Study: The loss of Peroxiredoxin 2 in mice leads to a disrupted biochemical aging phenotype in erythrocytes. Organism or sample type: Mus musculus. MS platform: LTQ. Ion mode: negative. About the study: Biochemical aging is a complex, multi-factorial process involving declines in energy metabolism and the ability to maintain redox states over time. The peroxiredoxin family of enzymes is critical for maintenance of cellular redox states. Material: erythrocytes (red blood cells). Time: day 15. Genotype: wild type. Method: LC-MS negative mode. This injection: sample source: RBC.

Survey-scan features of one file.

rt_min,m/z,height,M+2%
6.18,675.5,4.1e3,-
6.18,140.2,4.0e3,-
6.18,930.4,3.8e3,-
6.18,689.0,3.2e3,-
6.18,541.9,3.1e3,-
6.18,259.9,2.3e3,-
6.18,659.6,1.2e4,-
6.18,817.5,1.0e4,-
6.18,638.7,8.9e3,-
6.18,794.6,7.6e3,-
6.18,376.8,6.7e3,-
6.18,384.6,6.2e3,-
6.18,653.0,5.7e3,-
6.18,748.7,5.1e3,-
6.18,361.0,4.8e3,-
6.18,632.6,3.9e3,-
6.18,412.6,3.7e3,-
6.18,695.4,3.5e3,-
6.18,416.7,3.5e3,-
6.18,521.6,3.4e3,-
6.18,238.2,3.2e3,-
6.19,353.1,1.3e4,-
6.19,364.3,1.0e4,-
6.19,442.7,8.8e3,-
6.19,709.3,6.5e3,-
6.19,439.4,6.2e3,-
6.19,192.2,5.5e3,-
6.19,382.5,4.5e3,-
6.19,224.1,4.3e3,-
6.19,370.3,3.4e3,-
6.20,822.2,1.3e4,-
6.20,631.0,1.2e4,-
6.20,662.7,1.1e4,-
6.20,354.6,9.4e3,-
6.20,653.8,8.2e3,-
6.20,644.7,7.8e3,-
6.20,193.2,6.3e3,-
6.20,386.5,5.4e3,-
6.20,690.2,4.9e3,-
6.20,591.9,4.9e3,-
6.20,623.7,4.5e3,-
6.20,710.8,4.4e3,-
6.20,796.4,4.0e3,-
6.20,383.7,3.4e3,-
6.20,455.6,2.9e3,-
6.20,435.4,2.0e3,-
6.20,406.8,1.5e4,-
6.20,844.2,1.3e4,-
6.20,872.3,1.2e4,-
6.20,869.6,1.1e4,-
6.20,425.4,7.5e3,-
6.20,780.4,7.1e3,-
6.20,363.3,5.0e3,-
6.20,824.4,4.8e3,-
6.20,292.3,4.6e3,-
6.20,706.1,4.5e3,-
6.20,828.5,4.4e3,-
6.20,848.9,4.3e3,-
6.20,610.7,4.0e3,-
6.20,674.6,3.8e3,-
6.20,797.7,3.8e3,-
6.20,308.4,3.8e3,-
6.20,287.4,3.6e3,-
6.20,567.8,3.6e3,-
6.20,881.7,3.3e3,-
6.20,534.7,3.2e3,-
6.20,387.6,3.1e3,-
6.21,506.0,1.0e4,-
6.21,357.1,9.8e3,-
6.21,877.5,8.8e3,-
6.21,837.3,8.6e3,-
6.21,749.6,8.3e3,-
6.21,632.0,7.9e3,-
6.21,630.4,7.3e3,-
6.21,843.3,7.1e3,-
6.21,732.6,5.5e3,-
6.21,840.3,4.9e3,-
6.21,369.6,3.1e3,-
6.21,377.6,2.9e3,-
6.21,598.4,2.5e3,-
6.21,943.9,2.4e3,-
6.21,604.7,1.9e3,-
6.22,758.9,1.4e4,-
6.22,178.2,1.2e4,-
6.22,354.1,8.0e3,-
6.22,637.7,7.8e3,-
6.22,751.6,6.0e3,-
6.22,692.7,4.0e3,-
6.22,430.3,3.8e3,-
6.22,262.3,3.1e3,-
6.22,304.4,3.0e3,-
6.22,337.5,3.0e3,-
6.22,897.6,2.4e3,-
6.22,399.1,1.3e4,-
6.22,400.3,9.7e3,-
6.22,181.2,9.4e3,-
6.22,415.3,8.6e3,-
6.22,359.3,8.4e3,-
6.22,763.5,8.2e3,-
6.22,419.8,7.9e3,-
6.22,584.3,5.0e3,-
6.22,666.4,4.5e3,-
6.22,273.3,4.3e3,-
6.22,594.6,4.2e3,-
6.22,841.6,3.9e3,-
6.22,388.7,3.5e3,-
6.22,839.2,3.1e3,-
6.22,929.9,2.9e3,-
6.22,467.7,2.6e3,-
6.23,731.6,6.6e3,-
6.23,414.6,5.6e3,-
6.23,778.6,4.8e3,-
6.23,795.5,4.4e3,-
6.23,462.4,3.8e3,-
6.24,792.4,1.3e4,-
6.24,886.5,1.1e4,-
6.24,806.1,9.6e3,-
6.24,802.5,6.5e3,-
6.24,413.5,5.7e3,-
6.24,385.4,5.4e3,-
6.24,381.5,5.0e3,-
6.24,903.7,4.1e3,-
6.24,588.6,3.7e3,-
6.24,389.1,3.1e3,-
6.24,329.4,1.2e4,-
6.24,392.4,6.8e3,-
6.24,652.7,6.8e3,-
6.24,439.8,6.0e3,-
6.24,266.4,4.3e3,-
6.24,216.2,4.1e3,-
6.24,349.3,4.0e3,-
6.24,742.7,3.6e3,-
6.24,438.5,3.5e3,-
6.24,609.4,3.2e3,-
6.25,845.3,9.0e3,-
6.25,392.8,8.5e3,-
6.25,848.3,8.0e3,-
6.25,843.7,7.7e3,-
6.25,507.3,5.1e3,-
6.25,437.5,4.3e3,-
6.25,678.9,4.2e3,-
6.25,590.6,4.0e3,-
6.25,538.7,3.4e3,-
6.25,358.0,3.4e3,-
6.25,397.2,3.3e3,-
6.25,323.5,3.1e3,-
6.25,825.6,2.6e3,-
6.25,695.3,1.5e3,-
6.26,406.4,1.4e4,-
6.26,399.9,7.3e3,-
6.26,441.3,6.6e3,-
6.26,803.6,6.5e3,-
6.26,953.5,4.4e3,-
6.26,693.3,4.2e3,-
6.26,362.9,3.8e3,-
6.26,751.4,3.7e3,-
6.26,696.4,3.4e3,-
6.26,290.2,3.1e3,-
6.26,687.9,3.0e3,-
6.26,377.2,2.6e3,-
6.26,368.4,2.5e3,-
6.26,489.5,2.1e3,-
6.26,195.1,9.9e3,-
6.26,861.2,9.5e3,-
6.26,373.8,7.2e3,-
6.26,883.4,6.9e3,-
6.26,607.1,6.5e3,-
6.26,505.0,4.5e3,-
6.26,306.2,4.4e3,-
6.26,878.9,3.6e3,-
6.26,724.6,3.5e3,-
6.26,681.7,3.2e3,-
6.26,324.1,3.2e3,-
6.26,881.6,3.2e3,-
6.26,456.2,2.9e3,-
6.26,710.5,2.3e3,-
6.26,618.5,2.2e3,-
6.26,457.5,1.9e3,-
6.27,425.2,1.2e4,-
6.27,359.0,5.4e3,-
6.27,442.2,5.4e3,-
6.27,606.6,4.0e3,-
6.27,391.1,3.9e3,-
6.27,842.7,3.0e3,-
6.27,736.5,2.3e3,-
6.28,794.1,7.8e3,-
6.28,868.2,6.8e3,-
6.28,901.8,6.6e3,-
6.28,156.2,5.4e3,-
6.28,268.5,4.7e3,-
6.28,830.4,4.7e3,-
6.28,371.8,4.7e3,-
6.28,353.4,4.0e3,-
6.28,733.0,3.9e3,-
6.28,595.1,3.6e3,-
6.28,597.8,2.1e3,-
6.28,624.1,1.6e3,-
6.28,602.4,1.6e3,-
6.29,901.4,5.6e3,-
6.29,443.1,5.5e3,-
6.29,479.7,3.2e3,-
6.29,407.6,3.0e3,-
6.29,898.2,2.2e3,-
6.29,541.9,1.5e3,-
6.29,779.8,1.4e3,-
6.29,267.2,6.1e3,-
6.29,218.2,4.3e3,-
6.29,432.5,3.3e3,-
6.29,583.8,2.5e3,-
6.29,638.0,1.3e3,-
6.30,250.4,8.3e3,-
6.30,490.2,2.4e3,-
6.30,513.4,1.3e3,-
6.31,182.2,1.1e4,-
6.31,273.3,3.0e3,-
6.31,403.1,2.9e3,-
6.31,428.8,2.7e3,-
6.31,289.0,2.6e3,-
6.31,435.5,2.3e3,-
6.31,372.2,7.5e3,-
6.31,449.7,4.3e3,-
6.31,194.2,3.9e3,-
6.31,376.1,3.9e3,-
6.31,429.2,3.2e3,-
6.31,502.6,3.2e3,-
6.31,484.6,3.0e3,-
6.31,392.9,2.8e3,-
6.31,586.6,2.7e3,-
6.31,383.3,2.5e3,-
6.31,384.5,2.1e3,-
6.31,705.1,1.9e3,-
6.31,482.2,1.8e3,-
6.31,535.9,1.8e3,-
6.31,593.7,1.6e3,-
6.31,530.7,1.6e3,-
6.32,334.6,9.2e3,-
6.32,440.5,6.8e3,-
6.32,396.6,4.7e3,-
6.32,436.6,3.5e3,-
6.32,344.2,2.7e3,-
6.32,355.3,2.4e3,-
6.32,404.0,2.3e3,-
6.32,535.3,2.1e3,-
6.32,308.3,1.9e3,-
6.32,612.7,1.7e3,-
6.32,509.9,1.6e3,-
6.32,613.7,1.5e3,-
6.32,908.4,1.5e3,-
6.33,147.1,1.4e4,-
6.33,386.9,4.2e3,-
6.33,460.7,3.9e3,-
6.33,458.3,2.8e3,-
6.33,426.0,2.6e3,-
6.33,468.7,2.1e3,-
6.33,500.7,1.8e3,-
6.33,496.3,1.7e3,-
6.33,617.7,1.6e3,-
6.33,451.4,1.4e3,-
6.34,118.2,6.9e3,-
6.34,409.6,5.7e3,-
6.34,220.2,4.7e3,-
6.34,427.1,3.9e3,-
6.34,238.3,3.3e3,-
6.34,247.1,3.1e3,-
6.34,494.3,3.0e3,-
6.34,350.5,3.0e3,-
6.34,260.0,2.9e3,-
6.34,236.1,2.8e3,-
6.34,454.6,2.5e3,-
6.34,408.2,2.5e3,-
6.34,421.6,2.0e3,-
6.34,390.4,1.9e3,-
6.34,567.9,1.7e3,-
6.34,583.3,1.6e3,-
6.34,515.3,1.6e3,-
6.34,707.6,1.3e3,-
6.34,191.1,5.4e3,-
6.34,416.8,4.9e3,-
6.34,482.6,4.4e3,-
6.34,338.0,4.4e3,-
6.34,378.8,3.8e3,-
6.34,338.8,3.8e3,-
6.34,434.6,2.4e3,-
6.34,323.0,2.4e3,-
6.34,429.6,2.4e3,-
6.34,424.7,2.2e3,-
6.34,492.7,2.0e3,-
6.34,840.9,1.8e3,-
6.34,710.6,1.3e3,-
6.34,605.4,1.3e3,-
6.35,329.8,7.2e3,-
6.35,419.2,4.6e3,-
6.35,385.1,4.2e3,-
6.35,439.2,3.3e3,-
6.35,448.4,3.1e3,-
6.35,501.8,2.9e3,-
6.35,288.3,2.8e3,-
6.35,388.2,2.5e3,-
6.35,474.6,2.4e3,-
6.35,504.4,1.9e3,-
6.35,349.6,1.9e3,-
6.35,455.6,1.6e3,-
6.35,650.6,1.4e3,-
6.35,637.5,1.3e3,-
6.35,711.5,1.3e3,-
6.36,358.1,3.5e3,-
6.36,476.4,2.8e3,-
6.36,387.8,2.7e3,-
6.36,110.2,2.4e3,-
6.36,676.8,2.4e3,-
6.36,523.9,2.3e3,-
6.36,796.5,2.3e3,-
6.36,335.7,2.2e3,-
6.36,391.2,2.0e3,-
6.36,360.1,1.9e3,-
6.36,437.4,1.8e3,-
6.36,383.6,1.6e3,-
6.36,489.7,1.4e3,-
6.36,627.0,1.3e3,-
6.36,472.6,1.3e3,-
6.36,372.5,1.3e4,-
6.36,160.3,8.4e3,-
6.36,380.5,3.2e3,-
6.36,456.7,3.0e3,-
6.36,321.5,3.0e3,-
6.36,588.3,2.2e3,-
6.36,490.6,1.9e3,-
6.36,511.5,1.8e3,-
6.36,723.4,1.7e3,-
6.36,564.6,1.4e3,-
6.36,444.0,1.4e3,-
6.36,475.6,1.3e3,-
6.37,250.8,1.1e4,-
6.37,345.9,3.5e3,-
6.37,460.1,3.3e3,-
6.37,478.8,3.3e3,-
6.37,427.8,2.8e3,-
6.37,375.0,2.7e3,-
6.37,331.5,2.5e3,-
6.37,471.5,2.4e3,-
6.37,392.7,2.3e3,-
6.37,573.2,1.9e3,-
6.37,389.8,1.5e3,-
6.37,572.2,1.3e3,-
6.37,510.8,1.3e3,-
6.38,302.4,5.5e3,-
6.38,414.8,4.0e3,-
6.38,399.8,4.0e3,-
6.38,384.3,3.5e3,-
6.38,461.5,3.2e3,-
6.38,260.3,2.9e3,-
6.38,706.4,1.5e3,-
6.38,562.3,1.5e3,-
6.38,508.9,1.5e3,-
6.38,634.8,1.4e3,-
6.38,477.5,1.4e3,-
6.39,275.1,6.0e3,-
6.39,325.2,3.3e3,-
6.39,373.9,2.8e3,-
6.39,450.9,2.7e3,-
6.39,274.2,2.7e3,-
6.39,451.7,2.4e3,-
6.39,481.7,1.8e3,-
6.39,518.8,1.4e3,-
6.39,583.7,1.3e3,-
6.39,329.3,6.6e3,-
6.39,328.3,4.9e3,-
6.39,376.8,3.7e3,-
6.39,296.4,2.7e3,-
6.39,322.6,2.6e3,-
6.39,486.6,2.0e3,-
6.39,531.3,1.9e3,-
6.39,336.5,1.7e3,-
6.39,575.4,1.6e3,-
6.39,462.1,1.5e3,-
6.39,514.5,1.5e3,-
6.40,300.4,6.8e3,-
6.40,338.4,5.4e3,-
6.40,325.8,3.6e3,-
6.40,263.2,2.9e3,-
6.40,377.7,2.8e3,-
6.40,348.2,2.2e3,-
6.40,346.9,2.1e3,-
6.40,786.3,1.8e3,-
6.40,480.8,1.8e3,-
6.40,382.9,1.8e3,-
6.40,503.4,1.6e3,-
6.40,715.9,1.3e3,-
6.41,524.5,2.2e3,-
6.41,289.4,2.2e3,-
6.41,382.4,2.1e3,-
6.41,502.1,2.0e3,-
6.41,518.3,1.8e3,-
6.41,509.5,1.5e3,-
6.41,847.3,1.4e3,-
6.41,393.3,2.6e3,-
6.41,482.6,2.5e3,-
6.41,540.9,1.8e3,-
6.41,540.0,1.8e3,-
6.41,405.3,1.6e3,-
